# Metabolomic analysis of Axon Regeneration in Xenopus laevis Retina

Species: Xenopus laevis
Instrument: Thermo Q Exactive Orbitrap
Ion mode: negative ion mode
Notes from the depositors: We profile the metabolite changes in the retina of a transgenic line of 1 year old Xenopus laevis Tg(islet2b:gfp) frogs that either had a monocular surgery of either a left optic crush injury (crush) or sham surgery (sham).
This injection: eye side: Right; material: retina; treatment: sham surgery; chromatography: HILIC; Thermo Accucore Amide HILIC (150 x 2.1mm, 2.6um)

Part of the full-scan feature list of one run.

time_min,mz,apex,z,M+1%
2.12,121.003,3.7e4,-,-
2.12,273.828,3.7e4,-,-
2.12,186.846,3.5e4,-,-
2.12,100.904,3.4e4,-,-
2.12,292.753,3.4e4,-,-
2.12,174.955,3.4e4,-,-
2.12,119.946,3.4e4,-,-
2.12,351.911,3.3e4,-,-
2.12,171.847,3.3e4,-,-
2.12,181.900,3.3e4,-,-
2.12,301.769,3.2e4,-,-
2.12,318.088,3.2e4,-,-
2.12,230.767,3.1e4,-,-
2.12,84.008,3.1e4,-,-
2.12,265.148,3.1e4,-,-
2.12,298.943,3.0e4,-,-
2.12,837.529,2.7e4,-,-
2.12,225.897,2.4e4,-,-
2.12,312.973,2.1e4,-,-
2.12,116.021,2.0e4,-,-
2.12,115.003,2.0e4,-,-
2.16,137.008,8.8e4,-,-
2.16,789.544,3.9e4,-,-
2.18,82.971,1.5e5,-,-
2.18,82.953,9.7e4,-,-
2.18,260.141,8.7e4,-,-
2.18,80.973,1.8e4,-,-
2.19,87.726,7.0e4,-,-
2.19,87.720,3.4e4,-,-
2.25,193.815,2.7e5,-,-
2.25,185.865,2.7e5,-,-
2.25,123.901,2.7e5,-,-
2.25,158.846,2.6e5,-,-
2.25,257.819,2.6e5,-,-
2.25,391.189,2.2e5,-,-
2.25,235.805,2.0e5,-,-
2.25,170.870,2.0e5,-,-
2.25,218.103,1.4e5,-,-
2.25,236.087,1.4e5,-,-
2.25,142.896,1.4e5,-,-
